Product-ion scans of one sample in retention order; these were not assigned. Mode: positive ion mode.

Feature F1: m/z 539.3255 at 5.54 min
143.0672 ... 83; 165.0924 ... 71; 186.0865 ... 80; 207.0146 ... 76; 287.1634 ... 73; 351.1326 ... 75; 373.0082 ... 78; 401.1339 ... 78; 428.7184 ... 85; 485.1955 ... 78; 532.2688 ... 85; 537.2521 ... 115; 537.3447 ... 378; 539.3184 ... 999

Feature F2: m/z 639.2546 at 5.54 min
467.2469 ... 285; 469.1856 ... 391; 470.1993 ... 302; 483.1986 ... 328; 484.2087 ... 386; 510.1864 ... 363; 511.2341 ... 431; 521.2178 ... 620; 539.2347 ... 381; 556.2292 ... 999; 561.2097 ... 405; 583.2153 ... 417; 608.2620 ... 276; 623.2473 ... 309

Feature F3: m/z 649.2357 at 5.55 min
203.0420 ... 437; 329.0761 ... 491; 448.1876 ... 446; 506.2430 ... 999; 512.2298 ... 464; 515.3182 ... 865; 532.2021 ... 830; 565.2463 ... 455; 576.7315 ... 455; 595.2315 ... 464; 621.7065 ... 455; 623.7279 ... 482; 627.2416 ... 803; 645.2460 ... 437

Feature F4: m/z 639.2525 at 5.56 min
469.1794 ... 318; 511.2289 ... 281; 515.2059 ... 343; 521.2226 ... 356; 522.2347 ... 542; 539.2229 ... 359; 549.2123 ... 289; 556.2297 ... 328; 561.2163 ... 460; 563.2266 ... 302; 577.2041 ... 263; 589.2018 ... 351; 622.2343 ... 294; 639.2456 ... 999

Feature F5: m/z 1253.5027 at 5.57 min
517.2104 ... 42; 609.2322 ... 102; 627.2449 ... 999; 628.2465 ... 463; 629.2496 ... 110; 630.2604 ... 45; 632.3818 ... 41; 798.4694 ... 44

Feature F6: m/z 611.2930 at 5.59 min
323.0740 ... 125; 339.0721 ... 140; 466.2261 ... 149; 476.2538 ... 130; 534.2675 ... 153; 538.2573 ... 302; 549.2040 ... 166; 551.2603 ... 140; 552.2659 ... 121; 565.2907 ... 130; 567.2944 ... 191; 568.2906 ... 193; 608.4211 ... 234; 611.2852 ... 999

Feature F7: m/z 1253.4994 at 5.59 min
516.9382 ... 44; 609.2326 ... 75; 626.0308 ... 40; 627.2449 ... 999; 628.2490 ... 400; 629.2529 ... 118

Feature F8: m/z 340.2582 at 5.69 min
111.0791 ... 961; 131.0877 ... 942; 142.1161 ... 886; 217.1579 ... 980; 241.2828 ... 923; 245.1502 ... 905; 274.7071 ... 886; 274.9380 ... 980; 287.1255 ... 999; 290.0975 ... 961; 292.2575 ... 980; 293.2109 ... 886; 321.2408 ... 848; 338.2426 ... 961

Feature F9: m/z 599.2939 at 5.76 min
243.9649 ... 85; 295.2223 ... 137; 317.2070 ... 116; 467.6798 ... 87; 482.2142 ... 86; 512.2368 ... 112; 525.2462 ... 91; 565.2364 ... 122; 572.2534 ... 101; 596.2269 ... 95; 597.2300 ... 172; 597.2761 ... 98; 597.3759 ... 113; 599.2856 ... 999

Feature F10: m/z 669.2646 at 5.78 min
357.2022 ... 649; 358.2054 ... 469; 361.2325 ... 366; 523.1913 ... 824; 540.2343 ... 366; 550.2153 ... 448; 552.2227 ... 500; 568.2271 ... 587; 569.2354 ... 469; 581.2046 ... 355; 591.2089 ... 443; 595.2128 ... 371; 596.2300 ... 443; 667.2708 ... 999

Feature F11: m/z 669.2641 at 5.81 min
495.2208 ... 266; 509.2150 ... 309; 523.1954 ... 733; 524.2334 ... 414; 525.2031 ... 399; 533.2150 ... 367; 539.2266 ... 406; 540.2299 ... 338; 553.2092 ... 999; 554.2073 ... 528; 568.2292 ... 805; 569.2342 ... 395; 591.2221 ... 449; 667.2709 ... 582

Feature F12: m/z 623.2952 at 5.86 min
160.0348 ... 413; 323.2205 ... 631; 503.2407 ... 759; 535.2356 ... 481; 547.2697 ... 751; 548.2673 ... 556; 560.7306 ... 503; 565.2510 ... 999; 566.2372 ... 488; 568.3630 ... 496; 579.1266 ... 420; 581.3093 ... 586; 591.2693 ... 721; 594.2450 ... 413

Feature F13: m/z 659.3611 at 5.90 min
199.0961 ... 258; 339.2115 ... 277; 341.2118 ... 342; 342.2379 ... 375; 359.2258 ... 309; 361.2328 ... 380; 401.1526 ... 263; 404.7202 ... 300; 557.2714 ... 272; 639.3682 ... 319; 649.7293 ... 319; 656.2456 ... 286; 657.2479 ... 999; 657.4487 ... 263

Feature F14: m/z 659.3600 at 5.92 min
194.1957 ... 48; 339.2181 ... 44; 361.2321 ... 56; 539.2369 ... 51; 556.2343 ... 110; 583.2127 ... 49; 637.1852 ... 58; 655.7768 ... 56; 656.2441 ... 53; 656.2789 ... 85; 656.3244 ... 47; 657.2557 ... 323; 657.3771 ... 62; 659.3511 ... 999

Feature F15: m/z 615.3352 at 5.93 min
393.1456 ... 455; 492.1941 ... 431; 507.1431 ... 367; 510.2359 ... 416; 544.7336 ... 424; 568.2546 ... 463; 581.2040 ... 384; 591.2851 ... 392; 604.7423 ... 447; 605.3102 ... 543; 612.2557 ... 999; 612.3586 ... 487; 613.2598 ... 519; 613.3417 ... 424

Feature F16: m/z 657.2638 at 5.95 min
267.1475 ... 266; 361.2358 ... 325; 483.1940 ... 200; 510.1936 ... 184; 511.2347 ... 189; 512.2407 ... 202; 541.2261 ... 165; 556.2277 ... 400; 557.2316 ... 180; 584.2230 ... 167; 654.3965 ... 215; 655.2495 ... 222; 655.3868 ... 165; 657.2569 ... 999

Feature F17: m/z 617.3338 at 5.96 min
109.0643 ... 42; 227.1128 ... 40; 281.1478 ... 40; 391.2536 ... 41; 438.3736 ... 40; 490.2983 ... 42; 547.4125 ... 47; 574.1100 ... 42; 615.3251 ... 999; 617.3249 ... 469

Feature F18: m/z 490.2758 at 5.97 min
213.0685 ... 7; 285.1999 ... 7; 313.2721 ... 8; 314.2743 ... 12; 331.2738 ... 10; 341.6677 ... 8; 349.0651 ... 7; 359.2450 ... 9; 366.1472 ... 8; 383.1488 ... 8; 419.1833 ... 7; 487.3246 ... 9; 488.3051 ... 7; 490.2691 ... 999

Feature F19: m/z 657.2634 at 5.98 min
361.2379 ... 142; 362.2326 ... 135; 469.1812 ... 149; 484.2053 ... 155; 510.1762 ... 152; 539.2286 ... 186; 556.2285 ... 423; 557.2308 ... 135; 565.1979 ... 178; 583.2216 ... 212; 640.2576 ... 146; 655.2640 ... 200; 655.3195 ... 358; 657.2567 ... 999

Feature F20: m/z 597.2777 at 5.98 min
253.1311 ... 141; 318.1629 ... 96; 323.1013 ... 138; 386.1815 ... 135; 450.1920 ... 114; 464.2141 ... 122; 492.2176 ... 118; 530.2080 ... 99; 537.2061 ... 97; 537.2437 ... 126; 565.2461 ... 287; 565.2925 ... 92; 566.2527 ... 169; 597.2717 ... 999

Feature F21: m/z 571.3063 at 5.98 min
193.8073 ... 55; 199.0903 ... 76; 269.1495 ... 67; 434.2117 ... 51; 451.6696 ... 51; 492.3623 ... 58; 496.0013 ... 52; 499.9787 ... 76; 552.3169 ... 67; 567.9474 ... 131; 568.2680 ... 69; 569.3107 ... 76; 569.3893 ... 56; 571.3007 ... 999

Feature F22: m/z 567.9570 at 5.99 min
112.0230 ... 311; 185.0559 ... 216; 186.9206 ... 216; 251.0849 ... 224; 264.8679 ... 205; 267.1473 ... 472; 391.1705 ... 248; 493.9948 ... 291; 531.9745 ... 275; 552.3206 ... 260; 565.3398 ... 232; 565.9518 ... 429; 566.3416 ... 389; 567.9533 ... 999

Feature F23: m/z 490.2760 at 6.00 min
239.2270 ... 6; 257.2436 ... 10; 289.1765 ... 9; 321.2447 ... 6; 401.2934 ... 6; 490.2696 ... 999

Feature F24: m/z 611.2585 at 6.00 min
449.1640 ... 88; 465.1921 ... 131; 477.1959 ... 91; 478.1977 ... 122; 479.2008 ... 116; 491.2029 ... 91; 508.2292 ... 81; 523.1900 ... 154; 551.2276 ... 999; 552.2313 ... 506; 553.2327 ... 139; 567.2568 ... 87; 583.2151 ... 82; 584.2556 ... 87

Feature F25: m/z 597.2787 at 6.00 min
227.1155 ... 463; 278.1288 ... 402; 279.1055 ... 476; 302.1390 ... 416; 371.1669 ... 436; 386.1865 ... 871; 387.1850 ... 630; 464.2157 ... 590; 519.2535 ... 456; 537.2517 ... 617; 547.2379 ... 489; 564.5262 ... 483; 565.2465 ... 999; 566.2364 ... 724

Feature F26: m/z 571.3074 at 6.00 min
112.0209 ... 379; 158.9615 ... 388; 183.0955 ... 388; 215.0872 ... 413; 268.1527 ... 388; 395.2275 ... 465; 419.2347 ... 431; 453.2191 ... 413; 497.9973 ... 637; 511.3328 ... 405; 567.9546 ... 793; 568.9512 ... 999; 569.2474 ... 482; 569.3315 ... 655

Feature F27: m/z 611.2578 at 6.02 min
449.1656 ... 12; 465.1817 ... 12; 478.2017 ... 22; 479.1986 ... 42; 480.2126 ... 16; 507.2387 ... 20; 508.2394 ... 15; 523.1932 ... 23; 551.2275 ... 225; 552.2319 ... 53; 553.2293 ... 20; 579.2202 ... 11; 582.2151 ... 20; 611.2489 ... 999

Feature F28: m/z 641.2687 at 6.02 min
478.2347 ... 67; 491.2082 ... 122; 503.2078 ... 72; 533.2076 ... 79; 537.2370 ... 91; 549.2109 ... 99; 554.2493 ... 102; 555.2507 ... 65; 581.2333 ... 84; 623.2482 ... 74; 624.2433 ... 74; 639.2597 ... 74; 639.2841 ... 70; 641.2601 ... 999

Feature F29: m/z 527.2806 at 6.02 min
155.0652 ... 71; 156.0690 ... 71; 171.0392 ... 62; 252.1394 ... 62; 279.1387 ... 62; 316.0859 ... 81; 352.1395 ... 98; 380.1758 ... 68; 397.1250 ... 60; 415.1326 ... 72; 417.1670 ... 59; 497.4896 ... 69; 525.2902 ... 75; 527.2755 ... 999

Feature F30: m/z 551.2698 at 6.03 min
112.0203 ... 410; 143.0629 ... 375; 144.0669 ... 154; 189.9736 ... 347; 191.9740 ... 180; 421.2066 ... 156; 451.2504 ... 154; 494.2189 ... 181; 522.2246 ... 176; 523.2274 ... 199; 533.2206 ... 158; 547.9642 ... 154; 548.9604 ... 150; 551.2636 ... 999

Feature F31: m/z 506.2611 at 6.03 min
173.0833 ... 89; 173.1304 ... 91; 180.0169 ... 95; 205.1229 ... 87; 270.1543 ... 119; 313.2782 ... 87; 317.0704 ... 98; 331.2852 ... 119; 376.1970 ... 89; 415.0681 ... 91; 418.2775 ... 104; 424.1841 ... 87; 443.3627 ... 91; 506.2571 ... 999

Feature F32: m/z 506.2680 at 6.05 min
164.1044 ... 39; 166.0781 ... 46; 211.0572 ... 46; 230.8440 ... 50; 269.0661 ... 48; 286.0779 ... 44; 294.2141 ... 45; 331.2859 ... 47; 377.2140 ... 43; 395.9045 ... 39; 463.1367 ... 39; 481.7812 ... 40; 503.3296 ... 56; 506.2614 ... 999

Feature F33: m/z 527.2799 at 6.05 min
196.1028 ... 82; 254.0392 ... 58; 269.1510 ... 69; 279.0956 ... 59; 310.0713 ... 73; 311.2534 ... 59; 455.2552 ... 69; 502.9873 ... 64; 518.8265 ... 59; 524.2330 ... 103; 524.6318 ... 62; 525.2374 ... 61; 525.2918 ... 164; 527.2735 ... 999

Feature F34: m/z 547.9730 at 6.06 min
112.0205 ... 716; 133.9794 ... 519; 143.0612 ... 735; 259.1529 ... 481; 266.1327 ... 471; 267.1564 ... 471; 271.0809 ... 500; 403.2326 ... 481; 451.2384 ... 575; 481.1611 ... 471; 519.2437 ... 500; 521.2494 ... 999; 533.2256 ... 999; 546.2811 ... 481

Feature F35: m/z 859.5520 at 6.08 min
202.9939 ... 999; 289.1806 ... 978; 340.1766 ... 999; 474.2023 ... 978; 495.8364 ... 917; 523.1980 ... 876; 634.2603 ... 897; 675.1329 ... 938; 696.7017 ... 917; 725.3799 ... 856; 808.2401 ... 856; 839.4178 ... 876; 857.4937 ... 999; 857.5773 ... 897

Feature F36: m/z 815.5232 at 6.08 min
158.9644 ... 84; 404.2653 ... 83; 492.2487 ... 77; 503.3009 ... 83; 514.2094 ... 90; 575.2749 ... 77; 604.2977 ... 86; 638.2564 ... 76; 640.1384 ... 88; 721.4508 ... 74; 752.1619 ... 77; 755.4004 ... 90; 813.5505 ... 79; 815.5151 ... 999

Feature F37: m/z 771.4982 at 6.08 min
226.9631 ... 211; 235.1096 ... 202; 279.1594 ... 211; 291.2420 ... 220; 361.2324 ... 999; 362.2377 ... 388; 373.2391 ... 211; 434.2626 ... 202; 443.2758 ... 207; 457.1479 ... 211; 498.6991 ... 224; 504.2390 ... 207; 768.2843 ... 202; 769.5026 ... 237

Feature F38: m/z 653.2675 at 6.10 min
533.2192 ... 100; 535.2417 ... 90; 537.2436 ... 97; 546.2269 ... 98; 561.2145 ... 125; 562.2148 ... 139; 563.2215 ... 95; 580.2310 ... 91; 589.2088 ... 189; 590.2156 ... 95; 595.2883 ... 99; 635.2481 ... 122; 651.1996 ... 90; 653.2579 ... 999

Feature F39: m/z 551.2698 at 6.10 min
355.1502 ... 73; 433.2257 ... 79; 451.2506 ... 93; 463.2328 ... 89; 464.2139 ... 79; 478.2112 ... 82; 479.2439 ... 97; 493.2423 ... 117; 494.2785 ... 75; 521.2586 ... 180; 522.2562 ... 125; 548.3699 ... 76; 549.2830 ... 95; 551.2642 ... 999

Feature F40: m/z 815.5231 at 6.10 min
136.0729 ... 55; 203.0680 ... 55; 248.2086 ... 49; 264.9240 ... 49; 395.3202 ... 49; 445.2356 ... 49; 521.1569 ... 47; 639.2032 ... 46; 703.2164 ... 60; 708.0540 ... 64; 770.3944 ... 46; 811.3735 ... 50; 813.8585 ... 64; 815.5127 ... 999

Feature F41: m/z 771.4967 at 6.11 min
197.0216 ... 54; 287.1202 ... 52; 361.2332 ... 336; 362.2322 ... 91; 371.1633 ... 54; 391.9874 ... 57; 460.1324 ... 54; 634.2714 ... 64; 674.2346 ... 52; 685.2716 ... 52; 726.3732 ... 55; 740.9825 ... 57; 768.2966 ... 55; 771.4869 ... 999

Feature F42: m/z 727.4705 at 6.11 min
159.0048 ... 88; 191.1794 ... 134; 210.0991 ... 88; 241.0739 ... 86; 247.2094 ... 84; 268.0626 ... 82; 317.2102 ... 103; 359.2352 ... 84; 442.2631 ... 88; 524.7889 ... 93; 551.1738 ... 84; 552.6654 ... 105; 627.2399 ... 94; 727.4629 ... 999

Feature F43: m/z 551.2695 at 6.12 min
137.0633 ... 546; 295.1606 ... 536; 352.0763 ... 481; 386.0623 ... 564; 420.2257 ... 481; 463.2049 ... 999; 493.2224 ... 500; 507.2400 ... 620; 509.2380 ... 490; 519.1124 ... 481; 520.2393 ... 758; 521.2523 ... 527; 523.2622 ... 527; 534.2213 ... 564

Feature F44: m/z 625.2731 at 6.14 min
477.2266 ... 297; 519.2192 ... 479; 520.2009 ... 297; 545.2559 ... 342; 547.2330 ... 999; 548.2339 ... 412; 565.2345 ... 374; 566.2446 ... 318; 575.2319 ... 367; 592.2709 ... 629; 607.2502 ... 811; 608.2191 ... 388; 608.2568 ... 423; 623.2459 ... 664

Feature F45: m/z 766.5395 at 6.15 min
217.0726 ... 302; 227.1390 ... 302; 257.1518 ... 345; 288.9221 ... 327; 352.2397 ... 308; 357.1913 ... 290; 361.2395 ... 968; 385.2366 ... 290; 390.1429 ... 290; 419.2501 ... 290; 429.2209 ... 345; 491.3020 ... 419; 763.2524 ... 296; 766.5308 ... 999

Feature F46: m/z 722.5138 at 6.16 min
185.0582 ... 253; 187.1407 ... 239; 214.1414 ... 283; 248.2008 ... 259; 329.1037 ... 278; 361.2331 ... 547; 362.2306 ... 249; 374.2147 ... 288; 404.2154 ... 259; 436.1872 ... 249; 509.1513 ... 253; 538.1418 ... 263; 707.4724 ... 244; 722.5038 ... 999

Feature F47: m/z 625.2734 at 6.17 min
488.2206 ... 325; 501.2361 ... 382; 547.2335 ... 999; 548.2375 ... 468; 549.2487 ... 455; 565.2396 ... 385; 566.2473 ... 687; 567.2483 ... 398; 575.2245 ... 365; 592.2628 ... 860; 593.2631 ... 445; 607.2507 ... 863; 608.2529 ... 684; 623.2415 ... 996

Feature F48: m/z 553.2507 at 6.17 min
409.2370 ... 38; 421.2032 ... 50; 453.2248 ... 79; 465.1901 ... 135; 466.2047 ... 52; 479.2020 ... 50; 509.2517 ... 78; 524.2004 ... 41; 525.2459 ... 146; 526.2511 ... 93; 527.2351 ... 44; 551.2278 ... 63; 551.3567 ... 168; 553.2427 ... 999

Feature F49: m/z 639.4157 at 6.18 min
253.1319 ... 154; 301.1407 ... 72; 361.2360 ... 271; 362.2394 ... 107; 539.2277 ... 72; 544.2385 ... 98; 558.2403 ... 74; 563.2307 ... 81; 565.2455 ... 67; 576.2225 ... 68; 579.2553 ... 97; 582.2856 ... 96; 591.2242 ... 101; 639.4077 ... 999

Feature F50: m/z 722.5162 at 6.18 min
73.0300 ... 636; 97.1006 ... 568; 133.0836 ... 999; 142.0902 ... 658; 177.1161 ... 590; 323.2097 ... 749; 363.2662 ... 579; 516.2637 ... 681; 545.1929 ... 613; 587.2550 ... 658; 679.4978 ... 590; 701.7471 ... 579; 705.4713 ... 670; 719.0668 ... 681

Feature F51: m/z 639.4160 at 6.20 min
253.1338 ... 80; 361.2299 ... 78; 362.2268 ... 61; 519.2466 ... 51; 523.2266 ... 57; 535.2273 ... 52; 539.2417 ... 47; 545.2122 ... 65; 550.2693 ... 50; 553.2939 ... 49; 623.2532 ... 52; 636.4548 ... 48; 637.2335 ... 50; 639.4073 ... 999

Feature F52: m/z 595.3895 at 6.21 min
186.0865 ... 66; 202.1355 ... 76; 223.1353 ... 84; 381.1939 ... 66; 476.1977 ... 74; 510.2692 ... 96; 511.1536 ... 66; 544.2927 ... 68; 550.7614 ... 70; 556.2334 ... 68; 585.2513 ... 77; 591.8904 ... 72; 592.2730 ... 73; 595.3818 ... 999

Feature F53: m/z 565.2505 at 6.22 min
449.1864 ... 95; 493.2150 ... 121; 509.2566 ... 141; 521.2122 ... 239; 522.2236 ... 128; 533.2646 ... 98; 539.2562 ... 112; 547.2357 ... 118; 549.2475 ... 88; 550.2198 ... 238; 551.2166 ... 112; 552.2237 ... 92; 563.2233 ... 82; 565.2440 ... 999

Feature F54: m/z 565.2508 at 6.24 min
430.5154 ... 136; 463.2057 ... 210; 492.2188 ... 170; 493.2273 ... 180; 493.2573 ... 203; 509.2375 ... 146; 521.2206 ... 284; 522.2255 ... 333; 523.2261 ... 248; 537.2507 ... 293; 547.2342 ... 142; 549.2525 ... 174; 550.2176 ... 999; 551.2248 ... 223

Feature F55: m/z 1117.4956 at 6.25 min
553.2416 ... 999; 554.2441 ... 525; 555.2514 ... 130; 565.2365 ... 144; 566.2466 ... 66; 582.6425 ... 47

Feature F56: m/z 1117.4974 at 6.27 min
506.2612 ... 48; 553.2443 ... 999; 554.2466 ... 341; 555.2493 ... 120; 565.2455 ... 137; 566.2525 ... 72; 567.2615 ... 64

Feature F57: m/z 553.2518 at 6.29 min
421.2060 ... 92; 425.2166 ... 58; 425.8672 ... 44; 451.2781 ... 44; 453.2286 ... 91; 465.1881 ... 58; 466.1817 ... 51; 490.2412 ... 60; 507.2401 ... 54; 509.2506 ... 62; 525.2479 ... 184; 551.2667 ... 210; 551.3535 ... 999; 553.2448 ... 728

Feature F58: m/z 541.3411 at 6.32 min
132.9908 ... 83; 159.1124 ... 85; 249.0836 ... 80; 271.0485 ... 95; 272.0587 ... 92; 332.0976 ... 74; 341.2049 ... 87; 354.1860 ... 90; 405.1978 ... 69; 481.2664 ... 76; 496.1507 ... 69; 529.3797 ... 78; 539.2708 ... 118; 541.3351 ... 999

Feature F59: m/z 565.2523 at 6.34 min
421.2388 ... 23; 433.1978 ... 19; 463.1725 ... 19; 465.2206 ... 44; 477.1917 ... 35; 491.1990 ... 18; 492.2162 ... 17; 493.2595 ... 23; 520.2419 ... 20; 521.2526 ... 62; 537.2477 ... 55; 538.2480 ... 20; 547.2310 ... 21; 565.2454 ... 999

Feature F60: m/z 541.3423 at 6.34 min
137.0959 ... 841; 156.0318 ... 806; 244.0395 ... 858; 244.1607 ... 858; 268.1465 ... 771; 334.9325 ... 929; 378.7262 ... 841; 403.0691 ... 823; 413.2054 ... 788; 501.1414 ... 876; 511.2748 ... 806; 534.3135 ... 963; 538.7866 ... 999; 539.4277 ... 911

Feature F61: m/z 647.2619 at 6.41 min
359.2084 ... 106; 533.2238 ... 98; 551.2234 ... 107; 557.2236 ... 99; 573.2440 ... 136; 574.7484 ... 106; 603.7635 ... 107; 604.2675 ... 101; 629.2343 ... 103; 638.2548 ... 98; 644.3072 ... 98; 645.2224 ... 98; 645.3502 ... 122; 647.2524 ... 999

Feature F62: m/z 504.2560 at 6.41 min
131.0720 ... 76; 192.0990 ... 101; 207.1300 ... 88; 227.0421 ... 104; 426.2777 ... 76; 434.2334 ... 103; 452.6900 ... 78; 485.3448 ... 179; 486.3342 ... 91; 500.7405 ... 82; 501.3018 ... 78; 502.2960 ... 79; 502.3689 ... 89; 504.2501 ... 999

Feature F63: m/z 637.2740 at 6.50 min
514.2156 ... 432; 522.2307 ... 570; 527.7145 ... 373; 529.7338 ... 373; 536.2256 ... 954; 536.7292 ... 425; 544.7416 ... 388; 550.2212 ... 999; 557.7397 ... 347; 563.2273 ... 511; 565.2435 ... 410; 577.2446 ... 563; 631.2473 ... 690; 631.7549 ... 488

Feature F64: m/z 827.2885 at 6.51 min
489.1605 ... 248; 490.1611 ... 123; 517.1636 ... 173; 519.1514 ... 111; 573.1677 ... 117; 707.2384 ... 240; 708.2385 ... 183; 709.2305 ... 95; 735.2324 ... 999; 736.2332 ... 486; 737.2295 ... 355; 738.2327 ... 188; 739.2381 ... 101; 827.2785 ... 568

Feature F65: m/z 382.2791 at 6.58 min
124.9896 ... 709; 136.0816 ... 618; 151.0918 ... 604; 153.1217 ... 723; 177.0888 ... 696; 185.9884 ... 749; 205.0544 ... 578; 221.2243 ... 565; 239.0930 ... 578; 251.0786 ... 683; 308.1710 ... 591; 341.2054 ... 999; 360.2529 ... 578; 380.7503 ... 762

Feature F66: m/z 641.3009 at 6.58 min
482.4233 ... 133; 492.2484 ... 174; 520.2415 ... 168; 547.2286 ... 194; 563.2536 ... 285; 568.2609 ... 148; 576.2370 ... 247; 577.2405 ... 158; 579.2505 ... 170; 585.2213 ... 139; 612.2234 ... 178; 622.2534 ... 168; 639.2778 ... 999; 639.4048 ... 562

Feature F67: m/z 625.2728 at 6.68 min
389.2566 ... 74; 475.1981 ... 106; 535.2246 ... 96; 540.2144 ... 75; 545.2167 ... 96; 552.2432 ... 110; 563.2292 ... 365; 564.2330 ... 174; 565.2362 ... 79; 593.2259 ... 72; 594.2518 ... 101; 608.2557 ... 72; 623.2520 ... 209; 625.2662 ... 999

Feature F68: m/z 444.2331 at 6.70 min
129.9898 ... 78; 185.0346 ... 82; 256.1681 ... 147; 279.1326 ... 79; 296.1843 ... 78; 317.1269 ... 84; 336.1030 ... 86; 341.1241 ... 78; 429.2625 ... 79; 441.2570 ... 208; 441.2948 ... 165; 441.7632 ... 135; 442.2977 ... 116; 444.2288 ... 999

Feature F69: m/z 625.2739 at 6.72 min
434.2083 ... 29; 489.2215 ... 35; 535.2355 ... 32; 547.2363 ... 40; 548.2374 ... 62; 551.2239 ... 35; 563.2288 ... 351; 564.2308 ... 191; 565.2380 ... 58; 566.2382 ... 36; 575.2300 ... 44; 607.2543 ... 32; 623.2489 ... 48; 625.2665 ... 999

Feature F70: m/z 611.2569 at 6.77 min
477.1830 ... 104; 479.2019 ... 72; 495.2446 ... 89; 505.2139 ... 105; 519.2323 ... 66; 523.2380 ... 70; 533.2170 ... 120; 534.2271 ... 78; 561.2086 ... 115; 562.2130 ... 58; 593.2303 ... 152; 594.2513 ... 58; 609.3958 ... 140; 611.2492 ... 999

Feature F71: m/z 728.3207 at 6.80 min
501.2091 ... 89; 502.2324 ... 117; 534.3195 ... 97; 578.3145 ... 97; 620.3146 ... 113; 634.2799 ... 106; 646.2985 ... 128; 647.2916 ... 103; 653.3050 ... 92; 710.2987 ... 585; 711.2990 ... 367; 712.3140 ... 216; 713.3182 ... 152; 728.3118 ... 999

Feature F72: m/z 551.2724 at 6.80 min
224.9879 ... 369; 275.1824 ... 297; 300.9224 ... 303; 309.1255 ... 333; 386.2458 ... 321; 423.2063 ... 339; 448.1848 ... 333; 449.1898 ... 618; 451.2452 ... 428; 478.2267 ... 612; 495.2344 ... 339; 521.2175 ... 428; 522.2235 ... 999; 523.2291 ... 416

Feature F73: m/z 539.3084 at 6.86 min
270.3211 ... 71; 322.1514 ... 94; 433.2584 ... 72; 435.2496 ... 239; 435.9470 ... 74; 436.2603 ... 155; 448.2581 ... 106; 462.1947 ... 74; 507.2676 ... 158; 507.3404 ... 77; 508.2702 ... 129; 531.8361 ... 77; 537.2752 ... 98; 539.3006 ... 999

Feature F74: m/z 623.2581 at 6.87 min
471.2149 ... 325; 499.2095 ... 414; 500.2117 ... 386; 501.2289 ... 455; 517.2220 ... 565; 545.2147 ... 999; 546.2183 ... 548; 547.2320 ... 414; 552.2181 ... 305; 564.2350 ... 512; 573.2090 ... 674; 605.2374 ... 532; 606.2430 ... 451; 621.3950 ... 305

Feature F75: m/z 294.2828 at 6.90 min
93.0718 ... 636; 107.0853 ... 534; 129.0744 ... 545; 142.1202 ... 772; 149.0268 ... 715; 159.1172 ... 590; 160.1324 ... 999; 187.1466 ... 534; 207.1735 ... 556; 210.2224 ... 556; 224.2065 ... 590; 248.1732 ... 590; 261.1882 ... 590; 266.2886 ... 715

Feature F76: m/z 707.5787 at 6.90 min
348.2866 ... 336; 349.2878 ... 74; 382.2713 ... 999; 383.2732 ... 208

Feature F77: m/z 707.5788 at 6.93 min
348.2862 ... 370; 349.2909 ... 81; 382.2710 ... 999; 383.2741 ... 314; 384.2718 ... 61

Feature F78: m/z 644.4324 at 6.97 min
348.2863 ... 41; 419.2863 ... 254; 420.2898 ... 71; 431.3269 ... 89; 432.3237 ... 24; 438.2318 ... 15; 475.3127 ... 34; 554.2477 ... 22; 626.4034 ... 44; 627.4177 ... 24; 640.4012 ... 14; 641.2581 ... 98; 642.2626 ... 28; 644.4238 ... 999

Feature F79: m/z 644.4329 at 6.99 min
285.2426 ... 15; 348.2825 ... 23; 419.2878 ... 262; 420.2914 ... 56; 431.3230 ... 54; 432.3250 ... 18; 475.3152 ... 33; 476.3174 ... 19; 535.2151 ... 15; 626.4163 ... 30; 627.4125 ... 20; 641.2571 ... 22; 642.2803 ... 20; 644.4258 ... 999

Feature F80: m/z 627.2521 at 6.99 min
324.2516 ... 111; 325.2523 ... 82; 454.1895 ... 107; 477.2293 ... 81; 495.1906 ... 118; 505.2222 ... 96; 506.2229 ... 96; 523.2238 ... 87; 540.2328 ... 177; 549.2158 ... 79; 567.2295 ... 162; 575.2339 ... 100; 625.2646 ... 317; 627.2447 ... 999

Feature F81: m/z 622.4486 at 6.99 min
264.2308 ... 108; 324.2526 ... 999; 325.2569 ... 124; 468.2076 ... 90; 494.1993 ... 136; 505.2229 ... 69; 520.2065 ... 108; 540.2388 ... 99; 564.2294 ... 88; 567.2254 ... 73; 573.2189 ... 68; 575.2194 ... 73; 601.2531 ... 67; 609.2412 ... 86

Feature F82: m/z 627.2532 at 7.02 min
453.1854 ... 53; 454.2023 ... 58; 468.2135 ... 53; 495.2343 ... 43; 505.2262 ... 39; 506.2348 ... 32; 523.2315 ... 32; 539.2281 ... 32; 540.2379 ... 105; 541.2371 ... 31; 549.2102 ... 35; 568.2308 ... 34; 625.2625 ... 86; 627.2455 ... 999

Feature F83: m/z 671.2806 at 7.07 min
345.2387 ... 129; 348.2847 ... 128; 483.2002 ... 92; 510.1866 ... 123; 540.2654 ... 100; 548.2138 ... 109; 567.2607 ... 131; 584.2668 ... 176; 585.2616 ... 152; 594.2449 ... 133; 625.2660 ... 127; 653.2543 ... 96; 669.4144 ... 114; 671.2723 ... 999

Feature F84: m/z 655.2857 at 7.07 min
359.2126 ... 233; 504.1693 ... 270; 504.2089 ... 238; 508.2073 ... 241; 517.1851 ... 217; 521.2209 ... 228; 523.2111 ... 260; 533.2216 ... 268; 567.2551 ... 407; 568.2720 ... 225; 577.2442 ... 999; 578.2475 ... 613; 579.2537 ... 495; 605.2381 ... 276

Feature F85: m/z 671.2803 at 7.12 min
345.2368 ... 999; 346.2423 ... 812; 347.2391 ... 161; 348.2894 ... 178; 417.2236 ... 111; 425.2050 ... 126; 519.2113 ... 113; 521.2130 ... 152; 522.2272 ... 113; 539.2498 ... 119; 583.2529 ... 139; 584.2669 ... 129; 625.2615 ... 166; 671.2716 ... 728

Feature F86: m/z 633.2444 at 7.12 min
447.2289 ... 449; 491.2003 ... 513; 505.1832 ... 999; 505.2238 ... 465; 506.1828 ... 386; 515.2010 ... 666; 521.2250 ... 338; 522.2224 ... 354; 523.2336 ... 571; 551.2300 ... 878; 556.2336 ... 317; 559.2062 ... 370; 577.2090 ... 428; 633.2366 ... 777

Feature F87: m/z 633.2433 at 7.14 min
345.2336 ... 946; 477.2177 ... 447; 492.2011 ... 575; 502.2551 ... 522; 505.1907 ... 999; 506.1909 ... 522; 515.2128 ... 560; 517.2238 ... 469; 532.2058 ... 522; 534.2344 ... 545; 537.2338 ... 628; 550.2228 ... 727; 551.2276 ... 621; 552.7516 ... 447

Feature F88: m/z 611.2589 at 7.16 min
477.1909 ... 28; 477.2210 ... 29; 487.2145 ... 41; 489.2302 ... 32; 505.2254 ... 35; 517.2268 ... 32; 531.2429 ... 32; 533.2175 ... 66; 534.2213 ... 37; 549.2507 ... 52; 593.2441 ... 59; 594.2416 ... 47; 609.2715 ... 632; 611.2521 ... 999

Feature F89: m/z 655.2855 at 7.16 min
477.2049 ... 89; 477.2212 ... 83; 491.2062 ... 149; 531.2078 ... 120; 549.2535 ... 91; 577.2446 ... 701; 578.2452 ... 434; 579.2488 ... 124; 605.2385 ... 186; 622.2795 ... 81; 637.2653 ... 452; 638.2675 ... 233; 653.2854 ... 109; 655.2772 ... 999

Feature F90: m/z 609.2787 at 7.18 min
181.1003 ... 74; 305.2416 ... 74; 463.2058 ... 59; 505.2081 ... 84; 519.2332 ... 71; 520.2352 ... 66; 530.2584 ... 61; 531.2515 ... 75; 548.2665 ... 82; 549.2495 ... 97; 550.2399 ... 68; 591.2593 ... 168; 591.3868 ... 58; 609.2731 ... 999

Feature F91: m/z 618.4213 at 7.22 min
324.2514 ... 222; 487.2336 ... 53; 499.2066 ... 60; 505.2549 ... 41; 517.2567 ... 79; 518.2256 ... 42; 533.2495 ... 134; 535.2477 ... 52; 545.2137 ... 111; 545.2583 ... 44; 561.2483 ... 999; 563.2621 ... 165; 573.2452 ... 135

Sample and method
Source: Cyanobacteria
Acquired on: maXis
Preparation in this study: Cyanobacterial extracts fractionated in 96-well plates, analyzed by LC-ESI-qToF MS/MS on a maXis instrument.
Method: LC-ESI-qToF MS/MS, maXis
Study: Cyanobacteria
